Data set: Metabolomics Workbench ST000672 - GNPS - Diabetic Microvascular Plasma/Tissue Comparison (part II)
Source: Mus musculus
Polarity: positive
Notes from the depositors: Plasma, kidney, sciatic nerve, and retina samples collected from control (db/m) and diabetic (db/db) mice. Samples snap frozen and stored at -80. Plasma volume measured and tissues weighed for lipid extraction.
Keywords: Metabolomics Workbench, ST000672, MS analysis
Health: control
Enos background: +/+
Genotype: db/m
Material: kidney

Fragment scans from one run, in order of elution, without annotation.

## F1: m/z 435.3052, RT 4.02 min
86.097 : 20
88.117 : 46
124.997 : 61
166.061 : 44
184.073 : 618
196.140 : 27
208.100 : 21
230.114 : 67
234.180 : 30
284.190 : 33
313.276 : 100
332.228 : 62
350.239 : 27
367.291 : 56
369.127 : 28
406.259 : 39
414.283 : 77
435.306 : 999

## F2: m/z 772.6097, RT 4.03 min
184.073 : 354
293.212 : 37
313.273 : 210
364.260 : 43
491.373 : 106
531.401 : 297
595.472 : 101
597.483 : 168
613.477 : 937
614.374 : 51
631.490 : 693
654.412 : 461
672.419 : 48
736.484 : 319
738.500 : 169
754.501 : 999
755.582 : 91
772.608 : 485

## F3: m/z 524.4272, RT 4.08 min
58.071 : 7
87.082 : 8
100.115 : 8
104.109 : 22
116.107 : 11
184.072 : 136
195.137 : 22
270.280 : 38
281.168 : 9
341.316 : 7
342.223 : 10
391.283 : 9
506.342 : 9
506.364 : 60
506.419 : 65
507.399 : 8
522.751 : 14
524.427 : 999

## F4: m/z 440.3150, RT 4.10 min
57.075 : 21
86.095 : 21
124.999 : 39
132.084 : 21
166.064 : 17
184.074 : 715
390.270 : 18
405.358 : 23
412.248 : 75
412.262 : 27
419.282 : 18
423.383 : 51
436.378 : 23
440.313 : 999

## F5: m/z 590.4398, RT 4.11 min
138.054 : 118
147.113 : 39
161.128 : 34
168.063 : 48
175.145 : 69
184.073 : 69
186.075 : 66
200.241 : 70
204.084 : 168
222.095 : 91
287.268 : 37
287.285 : 49
369.350 : 821
369.385 : 35
544.442 : 76
555.407 : 51
572.442 : 43
590.438 : 999

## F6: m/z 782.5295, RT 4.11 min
184.072 : 142
392.317 : 9
413.261 : 14
482.360 : 9
607.471 : 17
623.475 : 25
623.517 : 14
641.489 : 40
641.527 : 14
706.431 : 6
746.467 : 11
746.519 : 6
748.493 : 14
748.529 : 9
764.515 : 206
780.047 : 5
782.527 : 999

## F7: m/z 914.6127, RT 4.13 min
184.073 : 139
738.506 : 81
752.517 : 33
838.567 : 29
854.482 : 41
855.450 : 22
856.565 : 999
878.547 : 36
896.567 : 44

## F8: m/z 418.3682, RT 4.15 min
88.114 : 32
133.101 : 22
153.090 : 21
159.117 : 25
184.071 : 28
365.310 : 35
365.326 : 85
383.330 : 264
401.338 : 999
418.363 : 134

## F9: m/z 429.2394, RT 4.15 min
59.065 : 22
88.115 : 22
184.072 : 69
193.157 : 26
429.235 : 999

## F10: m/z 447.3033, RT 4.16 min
79.055 : 19
81.069 : 14
86.098 : 26
125.000 : 48
143.082 : 23
166.059 : 19
184.074 : 530
194.080 : 13
307.161 : 15
313.278 : 24
338.209 : 55
348.329 : 31
354.274 : 28
356.226 : 44
397.289 : 21
412.247 : 17
426.277 : 44
447.302 : 999

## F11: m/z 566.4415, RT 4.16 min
147.115 : 36
149.132 : 34
161.132 : 27
175.145 : 24
184.074 : 109
203.175 : 25
233.224 : 40
257.224 : 25
369.350 : 999
548.373 : 28
566.433 : 552

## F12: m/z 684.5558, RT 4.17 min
59.058 : 8
133.084 : 24
133.090 : 16
177.108 : 33
184.078 : 101
221.134 : 31
265.168 : 23
293.171 : 18
294.183 : 42
294.210 : 12
297.325 : 18
355.073 : 20
413.254 : 14
649.494 : 27
666.453 : 9
667.516 : 130
667.538 : 64
684.555 : 999

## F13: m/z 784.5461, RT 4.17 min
184.073 : 144
185.073 : 7
385.285 : 7
394.317 : 6
414.268 : 6
599.512 : 5
607.476 : 7
625.473 : 23
643.510 : 19
643.526 : 7
726.484 : 8
738.497 : 9
748.500 : 39
750.541 : 59
766.530 : 237
782.063 : 5
784.544 : 999

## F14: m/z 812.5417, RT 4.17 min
184.072 : 206
341.307 : 7
364.259 : 21
627.531 : 7
629.471 : 13
653.470 : 13
665.371 : 14
671.489 : 26
680.548 : 16
682.409 : 7
698.547 : 11
724.441 : 15
726.464 : 17
753.440 : 6
776.510 : 24
778.529 : 110
794.523 : 259
812.533 : 999

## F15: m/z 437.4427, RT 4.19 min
71.088 : 82
88.114 : 143
125.001 : 116
149.023 : 751
150.027 : 208
166.061 : 60
167.035 : 124
184.072 : 458
262.138 : 76
279.155 : 90
280.163 : 135
357.313 : 76
377.266 : 293
377.289 : 72
385.345 : 239
392.289 : 999
402.341 : 67
437.446 : 138

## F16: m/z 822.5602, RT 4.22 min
184.073 : 153
647.498 : 8
663.497 : 13
681.508 : 14
763.478 : 13
776.516 : 11
786.526 : 11
788.552 : 28
804.551 : 231
819.932 : 6
822.556 : 999

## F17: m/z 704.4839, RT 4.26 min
86.097 : 6
125.001 : 7
184.073 : 213
185.075 : 7
313.272 : 30
367.310 : 18
467.392 : 6
644.413 : 13
651.460 : 9
669.385 : 7
669.470 : 16
686.421 : 7
686.453 : 6
686.508 : 6
687.503 : 5
702.214 : 5
704.480 : 999

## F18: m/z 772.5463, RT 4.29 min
184.072 : 115
313.274 : 22
367.287 : 7
375.256 : 6
451.338 : 7
491.373 : 5
589.485 : 12
595.470 : 7
613.480 : 120
614.378 : 12
631.490 : 46
713.471 : 8
736.490 : 20
738.504 : 6
754.500 : 117
772.540 : 999

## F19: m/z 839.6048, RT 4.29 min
184.073 : 732
185.076 : 114
600.506 : 25
793.517 : 84
803.538 : 99
805.555 : 328
821.549 : 999
836.875 : 29

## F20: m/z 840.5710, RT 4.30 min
184.073 : 126
185.075 : 11
657.504 : 13
764.482 : 5
781.492 : 17
794.515 : 6
804.544 : 14
806.560 : 30
822.553 : 129
837.880 : 7
840.566 : 999

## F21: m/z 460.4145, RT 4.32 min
81.072 : 67
86.099 : 23
93.068 : 108
125.000 : 112
149.103 : 122
184.071 : 298
363.317 : 214
383.288 : 147
401.346 : 50
415.352 : 356
425.363 : 103
430.263 : 155
430.763 : 156
443.385 : 308
460.413 : 999

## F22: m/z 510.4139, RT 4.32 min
59.066 : 7
101.074 : 6
104.111 : 26
184.071 : 40
211.097 : 36
270.274 : 15
270.290 : 28
492.400 : 121
492.420 : 21
492.449 : 7
493.343 : 14
493.443 : 70
510.413 : 999

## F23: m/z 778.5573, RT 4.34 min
184.072 : 74
262.253 : 197
500.481 : 82
502.494 : 23
518.491 : 234
536.498 : 38
619.515 : 28
637.482 : 199
680.428 : 27
680.546 : 999
698.555 : 287
760.495 : 65
760.529 : 26

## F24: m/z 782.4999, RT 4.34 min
184.074 : 415
597.484 : 37
623.498 : 84
640.499 : 21
641.505 : 179
739.458 : 45
746.513 : 28
748.496 : 36
764.518 : 999
780.045 : 23

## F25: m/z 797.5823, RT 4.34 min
184.073 : 461
185.078 : 67
313.273 : 30
598.457 : 37
614.485 : 120
620.471 : 46
622.482 : 139
638.483 : 276
655.495 : 57
656.493 : 514
721.456 : 52
738.475 : 132
739.506 : 33
754.471 : 35
761.497 : 104
763.534 : 268
779.523 : 999
780.518 : 71

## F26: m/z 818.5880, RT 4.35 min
184.073 : 153
593.315 : 6
635.461 : 9
677.471 : 10
677.506 : 6
718.493 : 6
759.453 : 18
764.510 : 7
782.554 : 9
784.544 : 5
800.575 : 211
815.963 : 6
818.581 : 999

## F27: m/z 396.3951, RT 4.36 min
59.063 : 700
88.114 : 34
127.089 : 31
184.066 : 25
210.127 : 40
259.237 : 29
284.291 : 92
303.294 : 16
337.305 : 34
338.351 : 332
354.196 : 52
379.206 : 53
396.393 : 999

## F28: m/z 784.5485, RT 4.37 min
125.001 : 6
184.073 : 218
331.266 : 8
387.291 : 25
464.356 : 6
599.504 : 10
625.488 : 9
643.524 : 178
657.476 : 7
658.429 : 10
698.473 : 9
738.506 : 8
741.496 : 8
748.518 : 7
750.537 : 223
766.533 : 227
782.043 : 7
784.546 : 999

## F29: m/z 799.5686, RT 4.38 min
149.024 : 156
167.033 : 61
184.073 : 396
185.077 : 59
261.145 : 32
279.155 : 44
341.306 : 48
391.285 : 401
392.286 : 489
622.486 : 44
624.503 : 97
625.350 : 41
640.501 : 298
658.511 : 197
723.468 : 45
763.517 : 78
765.523 : 394
781.534 : 999

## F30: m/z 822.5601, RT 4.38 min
184.073 : 213
804.550 : 757
822.555 : 999

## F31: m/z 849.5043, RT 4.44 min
184.073 : 234
185.078 : 28
293.228 : 48
311.235 : 32
385.273 : 677
490.461 : 30
757.540 : 30
773.561 : 29
790.491 : 29
791.557 : 125
813.549 : 28
814.571 : 31
815.581 : 62
831.491 : 199
831.527 : 43
831.566 : 247
832.568 : 82
849.511 : 999

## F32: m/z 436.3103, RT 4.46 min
71.088 : 21
98.975 : 36
113.130 : 21
149.023 : 732
167.034 : 123
184.075 : 75
194.092 : 24
261.143 : 21
271.966 : 21
279.159 : 183
374.272 : 272
376.287 : 999
391.283 : 897
400.329 : 52
419.320 : 88
419.389 : 71

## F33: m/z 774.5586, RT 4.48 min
184.073 : 225
599.502 : 20
615.492 : 23
633.502 : 29
740.517 : 43
756.549 : 615
774.550 : 999

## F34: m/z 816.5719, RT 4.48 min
184.073 : 242
185.076 : 18
186.077 : 8
341.305 : 25
479.372 : 14
566.376 : 11
621.483 : 8
639.494 : 34
641.509 : 10
657.508 : 35
675.512 : 19
728.477 : 22
764.517 : 8
780.534 : 57
782.561 : 209
798.556 : 350
816.562 : 999

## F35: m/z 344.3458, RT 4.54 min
88.115 : 14
98.985 : 98
152.061 : 18
174.992 : 55
215.027 : 39
228.099 : 17
233.040 : 11
251.001 : 76
251.049 : 13
327.006 : 136
327.034 : 16
327.078 : 532
327.194 : 12
327.205 : 44
327.300 : 20
344.350 : 999

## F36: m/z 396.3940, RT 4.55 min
59.063 : 999
337.313 : 23
338.341 : 161
378.332 : 20
379.283 : 20
387.785 : 20
396.393 : 923

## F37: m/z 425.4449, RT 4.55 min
88.078 : 53
88.114 : 999
102.128 : 28
184.075 : 53
239.147 : 32
240.150 : 31
365.309 : 21
365.342 : 60
407.259 : 24
425.441 : 329

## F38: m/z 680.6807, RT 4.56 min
184.074 : 600
270.186 : 113
313.275 : 336
315.191 : 122
338.351 : 159
343.346 : 362
495.271 : 115
497.468 : 154
539.408 : 200
551.318 : 121
622.398 : 258
622.504 : 172
645.436 : 394
645.475 : 88
663.453 : 999
663.477 : 89
663.502 : 222
680.677 : 345

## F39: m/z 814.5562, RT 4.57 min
184.073 : 243
341.304 : 19
395.316 : 13
655.490 : 47
673.499 : 49
686.433 : 7
726.466 : 24
755.475 : 11
778.535 : 37
780.549 : 186
796.543 : 346
814.548 : 999

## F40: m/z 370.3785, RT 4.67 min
59.063 : 883
88.116 : 38
95.086 : 33
100.110 : 34
268.292 : 81
286.280 : 63
311.292 : 104
311.312 : 44
312.326 : 871
312.356 : 33
317.321 : 44
325.332 : 158
327.290 : 39
328.290 : 281
353.169 : 70
353.250 : 105
353.341 : 242
370.382 : 999

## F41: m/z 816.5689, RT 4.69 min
184.073 : 212
185.075 : 12
341.304 : 18
519.404 : 14
531.406 : 7
641.511 : 16
642.410 : 10
647.450 : 8
657.497 : 9
675.516 : 32
688.446 : 9
728.483 : 13
764.516 : 13
780.548 : 33
782.563 : 154
798.557 : 283
816.564 : 999

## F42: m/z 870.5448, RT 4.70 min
184.073 : 109
580.355 : 205
626.363 : 88
640.373 : 13
687.498 : 8
782.556 : 6
792.454 : 5
810.457 : 7
810.533 : 6
811.476 : 14
812.497 : 5
812.546 : 10
852.508 : 8
852.587 : 15
867.754 : 6
870.548 : 999

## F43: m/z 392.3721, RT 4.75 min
57.073 : 24
71.087 : 36
113.134 : 24
149.024 : 999
150.027 : 493
167.033 : 116
168.037 : 61
262.153 : 21
279.158 : 30
280.161 : 68

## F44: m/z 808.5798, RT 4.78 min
184.074 : 257
623.500 : 25
790.571 : 737
808.578 : 999

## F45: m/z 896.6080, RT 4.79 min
184.072 : 227
461.323 : 56
585.321 : 85
632.393 : 34
644.389 : 159
652.385 : 29
791.573 : 32
802.536 : 31
804.563 : 87
809.601 : 34
820.536 : 116
820.559 : 55
836.561 : 40
837.483 : 52
837.534 : 33
838.553 : 999
878.569 : 71
879.564 : 49

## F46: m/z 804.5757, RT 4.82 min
184.073 : 847
207.998 : 146
413.266 : 709
414.268 : 800
568.336 : 76
597.484 : 92
619.467 : 218
619.515 : 81
621.483 : 143
645.490 : 149
663.496 : 999
724.540 : 110
724.571 : 103
745.498 : 75
768.542 : 86
770.517 : 132
770.566 : 468
786.542 : 990

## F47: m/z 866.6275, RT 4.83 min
184.073 : 958
627.530 : 108
683.525 : 54
688.464 : 59
728.488 : 76
778.523 : 42
788.555 : 37
790.573 : 425
806.570 : 55
807.509 : 93
807.561 : 46
808.577 : 999
830.558 : 88
832.574 : 217
848.574 : 824
863.842 : 37

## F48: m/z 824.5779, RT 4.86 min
125.000 : 12
184.073 : 350
697.499 : 16
738.498 : 33
778.533 : 87
788.555 : 53
790.569 : 243
806.564 : 502
821.943 : 11
824.572 : 999

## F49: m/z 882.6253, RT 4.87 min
184.073 : 259
697.513 : 90
778.537 : 25
790.568 : 105
806.564 : 244
824.572 : 999
846.560 : 25
864.575 : 52

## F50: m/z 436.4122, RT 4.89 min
71.087 : 29
81.072 : 22
85.103 : 23
113.134 : 58
127.147 : 24
149.024 : 999
167.033 : 125
261.143 : 26
275.166 : 27
279.158 : 180
293.165 : 24
353.198 : 40
376.191 : 28
391.285 : 911
394.217 : 28
401.365 : 111
419.316 : 174
419.386 : 218

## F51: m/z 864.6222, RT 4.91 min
184.073 : 456
363.292 : 29
587.496 : 28
658.399 : 32
681.506 : 230
759.426 : 28
776.471 : 46
786.497 : 37
804.490 : 70
805.464 : 54
805.497 : 178
806.562 : 999
828.549 : 29
830.561 : 143
846.561 : 326
847.505 : 39
861.758 : 30
861.822 : 31

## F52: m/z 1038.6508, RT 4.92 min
250.251 : 26
262.250 : 64
385.275 : 15
504.472 : 13
504.500 : 13
516.469 : 64
516.491 : 27
534.487 : 374
552.495 : 70
678.534 : 26
696.522 : 33
714.533 : 13
858.572 : 56
858.593 : 94
876.599 : 37
978.524 : 12
1020.637 : 509
1038.647 : 999

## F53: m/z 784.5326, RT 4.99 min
184.073 : 171
375.257 : 13
516.267 : 7
597.498 : 7
598.497 : 13
599.501 : 70
625.491 : 9
625.523 : 7
643.467 : 24
643.527 : 52
726.490 : 5
748.526 : 15
750.513 : 6
750.542 : 11
766.559 : 128
784.536 : 999

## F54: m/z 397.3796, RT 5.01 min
59.065 : 999
88.114 : 862
173.035 : 85
173.050 : 85
184.072 : 337
285.168 : 869
352.351 : 483
380.355 : 502
397.385 : 769

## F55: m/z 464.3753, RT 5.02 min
74.099 : 414
125.003 : 55
184.071 : 66
419.304 : 350
423.325 : 502
429.076 : 152
431.078 : 152
447.097 : 206
464.380 : 999

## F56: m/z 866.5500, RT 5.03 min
184.073 : 783
341.304 : 30
627.530 : 186
790.569 : 116
806.558 : 28
808.578 : 290
820.537 : 72
830.567 : 96
832.577 : 337
848.574 : 999
849.537 : 35
863.826 : 36

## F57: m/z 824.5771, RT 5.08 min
125.000 : 10
184.073 : 298
464.347 : 10
482.358 : 11
536.368 : 10
605.488 : 10
617.437 : 13
618.407 : 25
646.440 : 11
658.441 : 82
788.553 : 38
790.570 : 197
806.564 : 431
821.945 : 13
824.573 : 999

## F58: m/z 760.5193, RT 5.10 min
184.073 : 718
185.076 : 24
335.258 : 28
341.302 : 66
575.500 : 999
585.485 : 171
585.514 : 30
601.489 : 53
601.517 : 38
602.379 : 45
619.468 : 878
702.506 : 76
702.549 : 82
717.450 : 35
726.501 : 292
742.472 : 27
742.505 : 44
742.532 : 58

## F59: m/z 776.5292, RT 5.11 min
184.074 : 132
341.306 : 12
492.310 : 10
535.435 : 44
536.276 : 24
581.486 : 21
599.511 : 13
601.515 : 118
617.513 : 60
635.462 : 13
635.515 : 10
658.441 : 60
740.515 : 18
742.529 : 78
758.529 : 56
758.570 : 10
774.094 : 10
776.537 : 999

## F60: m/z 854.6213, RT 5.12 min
184.074 : 631
185.079 : 35
575.497 : 224
576.503 : 391
577.509 : 999
710.468 : 37
713.532 : 48
751.515 : 112
780.514 : 39
780.538 : 39
794.485 : 42
796.526 : 106
796.571 : 39
819.547 : 33
822.542 : 52
826.539 : 119
836.594 : 237
837.539 : 247
